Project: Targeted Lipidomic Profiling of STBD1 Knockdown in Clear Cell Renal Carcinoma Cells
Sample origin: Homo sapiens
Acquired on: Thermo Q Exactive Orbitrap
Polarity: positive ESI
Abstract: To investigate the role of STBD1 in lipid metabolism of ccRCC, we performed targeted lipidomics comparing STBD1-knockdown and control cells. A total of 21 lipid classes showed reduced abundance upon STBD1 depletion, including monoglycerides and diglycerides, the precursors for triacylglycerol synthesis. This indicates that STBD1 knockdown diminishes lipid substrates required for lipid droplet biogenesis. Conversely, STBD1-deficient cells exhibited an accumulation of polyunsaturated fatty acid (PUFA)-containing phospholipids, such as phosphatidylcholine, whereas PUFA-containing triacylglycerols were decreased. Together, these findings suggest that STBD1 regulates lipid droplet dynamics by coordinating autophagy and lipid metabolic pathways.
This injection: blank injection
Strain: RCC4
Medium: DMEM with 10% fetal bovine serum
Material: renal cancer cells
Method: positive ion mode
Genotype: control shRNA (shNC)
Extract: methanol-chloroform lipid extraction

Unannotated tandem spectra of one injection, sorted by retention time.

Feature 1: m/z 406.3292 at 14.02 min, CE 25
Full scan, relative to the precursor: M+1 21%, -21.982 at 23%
89.3596:7 97.4804:9 166.1997:8 360.3232:100 406.3284:96

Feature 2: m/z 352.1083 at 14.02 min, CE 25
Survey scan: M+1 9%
102.1283:100 274.2793:2 323.1843:2

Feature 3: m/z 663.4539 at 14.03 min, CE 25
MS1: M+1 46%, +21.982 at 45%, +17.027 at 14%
99.0923:6 196.0713:3 268.7128:3 323.3712:3 346.8666:3 439.2031:19 441.4988:3 495.1951:4 495.2668:100 551.3286:61 607.3904:29 663.4534:11

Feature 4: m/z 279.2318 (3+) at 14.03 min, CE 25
80.9486:95 81.0702:19 95.0862:19 97.0387:8 97.4835:14 107.0859:10 109.1016:15 113.0961:8 119.0853:11 121.1013:14 141.1281:8 149.0231:28 149.0961:13 243.2111:14 261.2197:18 279.2321:100 337.6616:8 528.3965:8 639.5734:9

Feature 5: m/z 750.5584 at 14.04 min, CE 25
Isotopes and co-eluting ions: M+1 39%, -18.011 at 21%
88.1128:100 105.8662:4 172.0975:5 362.9418:5

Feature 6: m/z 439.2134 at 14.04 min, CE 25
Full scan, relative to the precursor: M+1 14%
88.1128:43 97.4850:19 99.6802:5 102.1283:100 127.0405:4 164.3838:5 166.5244:5

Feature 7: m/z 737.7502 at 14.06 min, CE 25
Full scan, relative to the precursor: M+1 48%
88.1127:100 93.3449:4 97.4820:10 164.5556:4 231.3719:4 352.5414:5 463.2160:4 630.4515:6

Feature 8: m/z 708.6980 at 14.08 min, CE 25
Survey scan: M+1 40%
269.0347:73 534.7969:100 568.2551:77 580.5554:71 631.0828:85

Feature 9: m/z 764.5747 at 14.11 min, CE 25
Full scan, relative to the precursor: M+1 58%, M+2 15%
102.1283:100 271.2000:2 311.7663:3 333.2167:3

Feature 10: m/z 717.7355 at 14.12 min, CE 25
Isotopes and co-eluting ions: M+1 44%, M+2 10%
89.0607:8 104.9674:7 111.8898:9 125.1077:97 135.0490:8 178.0079:7 182.1403:6 370.7174:7 396.7316:7 410.8275:7 438.5238:7 593.6344:100 674.6980:14 717.7295:11

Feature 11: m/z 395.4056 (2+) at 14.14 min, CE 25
97.4817:27 100.2481:4 109.2035:4 123.0924:5 124.7595:4 142.2651:4 149.7287:4 168.1508:4 171.1430:4 286.4668:4 337.8502:9 386.8922:99 387.3936:24 395.4056:100 448.2343:4 565.4282:5

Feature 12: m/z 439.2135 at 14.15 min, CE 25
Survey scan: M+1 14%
82.7134:4 88.1127:44 97.4785:4 97.4843:9 102.1283:100 111.1849:3 124.4488:3 219.3347:4 305.3488:4

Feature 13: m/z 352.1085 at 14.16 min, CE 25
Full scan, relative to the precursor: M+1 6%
97.4811:9 102.1283:100 148.5455:2 219.3205:2

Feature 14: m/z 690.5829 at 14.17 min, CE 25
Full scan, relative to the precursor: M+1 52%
95.0861:63 109.1016:100 149.1325:74 151.1172:67 177.0911:60 191.1073:78 192.7890:51 203.1080:73 247.1710:53 260.3025:50 413.3036:57 463.0732:62 570.5503:58 592.5244:94

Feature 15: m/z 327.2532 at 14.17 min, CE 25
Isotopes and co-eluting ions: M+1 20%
81.0704:39 87.0094:15 89.0602:39 95.0860:28 100.1010:16 100.1377:15 109.1019:29 113.0540:15 127.1120:54 133.0858:26 190.8047:17 281.9050:16 295.8125:17 327.2521:100

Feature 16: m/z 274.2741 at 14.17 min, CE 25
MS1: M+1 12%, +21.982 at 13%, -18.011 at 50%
90.9776:2 274.2741:100

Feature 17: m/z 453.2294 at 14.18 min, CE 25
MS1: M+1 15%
102.1283:100

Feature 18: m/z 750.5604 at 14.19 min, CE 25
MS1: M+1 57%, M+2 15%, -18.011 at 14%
88.1128:100 117.0705:5 126.8437:4 135.8543:4 164.8323:5 216.9240:7 250.9715:5 260.1661:5 549.6987:5 573.6396:5 635.8967:5 747.1448:5

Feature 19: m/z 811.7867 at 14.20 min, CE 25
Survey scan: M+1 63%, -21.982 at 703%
75.0737:2 184.0743:3 224.8879:3 566.6282:3 594.0449:4 811.7863:100

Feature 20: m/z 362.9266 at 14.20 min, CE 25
78.6661:20 90.9774:100 91.4663:24 97.4833:37 100.1510:19 128.9583:19 134.3979:19 147.4930:20 158.9644:78

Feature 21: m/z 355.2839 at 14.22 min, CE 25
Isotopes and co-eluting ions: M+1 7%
97.1010:9 253.2505:11 287.2083:9 311.1293:9 355.2829:100

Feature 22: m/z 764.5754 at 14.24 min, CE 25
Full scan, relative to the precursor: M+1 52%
102.1282:100 138.0171:2 307.8538:2 349.2365:2 354.6641:2

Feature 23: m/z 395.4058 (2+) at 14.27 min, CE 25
97.4801:7 97.6916:4 106.6730:4 123.0911:4 141.0687:4 218.1026:4 240.7637:4 318.5844:4 324.1068:5 337.8514:9 386.8916:89 387.3951:23 395.4056:100 732.7509:9

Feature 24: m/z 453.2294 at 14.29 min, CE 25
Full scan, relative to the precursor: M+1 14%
102.1283:100 156.8916:2 301.2162:2 324.9151:2

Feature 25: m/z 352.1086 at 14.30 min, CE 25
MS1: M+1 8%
102.1283:100 114.9791:2

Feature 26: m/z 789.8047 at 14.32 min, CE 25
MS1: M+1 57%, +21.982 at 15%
84.0817:3 123.0920:5 127.1230:1 163.8614:1 184.0742:5 194.1296:2 207.1608:13 208.1446:9 225.1707:8 268.2143:2 522.5978:2 526.2826:1 534.5959:1 548.6130:2 565.6406:11 715.7214:8 789.8038:100

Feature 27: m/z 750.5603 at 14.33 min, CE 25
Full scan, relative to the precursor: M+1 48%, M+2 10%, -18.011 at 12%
88.1127:100 89.9344:4 216.9222:5 226.9521:4 274.9395:5 460.4600:4

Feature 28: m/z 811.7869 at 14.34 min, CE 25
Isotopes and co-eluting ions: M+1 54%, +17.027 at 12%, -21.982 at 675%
402.6686:3 580.5698:11 613.6272:4 811.7848:100

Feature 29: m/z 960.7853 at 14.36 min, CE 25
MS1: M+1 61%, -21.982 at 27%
93.8682:2 150.0954:2 374.9209:2 425.6698:2 442.9727:2 486.6687:2 637.1429:2 960.7839:100

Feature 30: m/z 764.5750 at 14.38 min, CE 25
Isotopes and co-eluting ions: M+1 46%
102.1283:100 754.9080:2

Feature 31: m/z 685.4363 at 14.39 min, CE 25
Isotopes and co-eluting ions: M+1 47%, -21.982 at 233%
570.5460:15 685.4365:100

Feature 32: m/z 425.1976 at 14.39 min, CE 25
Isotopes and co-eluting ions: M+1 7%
88.1124:100 90.9770:81 102.1279:58 220.9341:79

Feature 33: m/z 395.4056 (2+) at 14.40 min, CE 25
76.5224:4 80.1645:4 94.7180:4 97.4812:25 123.8348:4 139.4127:4 163.7032:5 171.5050:4 238.1057:5 337.8495:10 356.6567:4 386.8919:66 387.3936:20 395.4055:100

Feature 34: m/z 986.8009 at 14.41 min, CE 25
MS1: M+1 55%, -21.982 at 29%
420.7597:1 539.4442:2 620.5876:1 631.0527:2 986.7994:100

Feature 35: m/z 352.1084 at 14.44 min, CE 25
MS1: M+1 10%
102.1282:100 284.0905:4 293.8197:4

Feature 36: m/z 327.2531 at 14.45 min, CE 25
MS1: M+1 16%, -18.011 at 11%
81.0707:39 89.0604:37 95.0860:38 100.8920:24 109.1015:66 127.1123:72 133.0864:31 191.1648:29 208.0737:30 212.0219:29 327.2517:100

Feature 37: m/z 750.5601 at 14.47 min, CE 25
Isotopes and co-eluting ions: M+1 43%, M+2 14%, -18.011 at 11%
88.1127:100 112.9285:5 138.0277:4 180.9088:4 216.9233:5

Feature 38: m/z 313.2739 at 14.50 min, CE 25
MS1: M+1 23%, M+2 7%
97.0491:26 97.4833:100 135.1174:25 237.7214:23 274.5158:24 292.4576:26 313.2731:72

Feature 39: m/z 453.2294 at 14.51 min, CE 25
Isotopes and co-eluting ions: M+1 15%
102.1283:100

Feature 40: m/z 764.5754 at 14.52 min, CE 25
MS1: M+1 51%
92.0910:3 102.1283:100 113.1353:2 123.9140:2 138.9366:2 399.0693:2 407.4446:3 427.9026:3 583.7755:3

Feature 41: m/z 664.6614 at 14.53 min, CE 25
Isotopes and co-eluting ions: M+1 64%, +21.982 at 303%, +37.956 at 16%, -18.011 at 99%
104.8572:7 264.2690:51 278.2837:19 283.9497:8 285.7825:7 340.0491:8 358.8495:8 377.4276:8 410.6830:9 439.2078:9 440.2039:12 495.2648:27 496.2701:100 535.2115:7 551.3267:16 552.3306:54 608.3920:28

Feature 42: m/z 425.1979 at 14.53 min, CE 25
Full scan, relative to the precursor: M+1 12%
84.0343:25 88.1126:100 90.9774:39 102.1280:41 220.9355:55 279.7952:27

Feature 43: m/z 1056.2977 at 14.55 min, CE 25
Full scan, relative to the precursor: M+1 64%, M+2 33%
91.0580:41 149.0453:21 167.0557:53 168.0558:9 221.0847:18 222.0850:7 225.0430:44 226.0431:9 239.0951:93 240.0959:20 241.0924:15 281.0510:10 285.0099:21 299.0617:100 300.0628:29 301.0592:28 344.9755:9 355.0700:82 356.0712:34 357.0679:38 359.0284:61 360.0291:18 361.0262:19 415.0369:19 416.0364:8 417.0346:9 429.0896:14 430.0893:13

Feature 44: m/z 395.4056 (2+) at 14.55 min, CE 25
97.4840:7 190.7355:5 263.8763:5 337.8498:12 358.3642:6 386.8919:98 387.3921:27 395.4053:100 421.6499:5 451.2151:6

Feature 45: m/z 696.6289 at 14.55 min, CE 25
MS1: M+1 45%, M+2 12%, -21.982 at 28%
166.2102:9 288.9218:9 328.2840:57 476.5084:7 532.4768:7 543.4554:7 696.6282:100

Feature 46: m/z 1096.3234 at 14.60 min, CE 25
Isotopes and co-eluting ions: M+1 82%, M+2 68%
97.4807:78 136.6794:76 162.6124:69 270.3029:85 478.6989:100

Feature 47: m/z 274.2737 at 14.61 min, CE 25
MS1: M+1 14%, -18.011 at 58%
274.1775:3 274.2184:2 274.2740:100 274.3045:5

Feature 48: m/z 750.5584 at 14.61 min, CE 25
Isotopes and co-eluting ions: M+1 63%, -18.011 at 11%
80.0927:3 81.0312:3 88.1127:100 151.8405:3

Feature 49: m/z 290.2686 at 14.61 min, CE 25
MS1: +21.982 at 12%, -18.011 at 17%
90.9207:5 90.9772:10 95.8721:5 122.0812:6 242.2475:12 290.2674:100

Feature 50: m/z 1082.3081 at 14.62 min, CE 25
166.8749:79 292.3547:81 434.3169:100 910.5391:85

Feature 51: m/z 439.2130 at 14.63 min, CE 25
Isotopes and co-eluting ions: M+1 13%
79.6650:6 88.1128:46 102.1283:100 111.1452:6
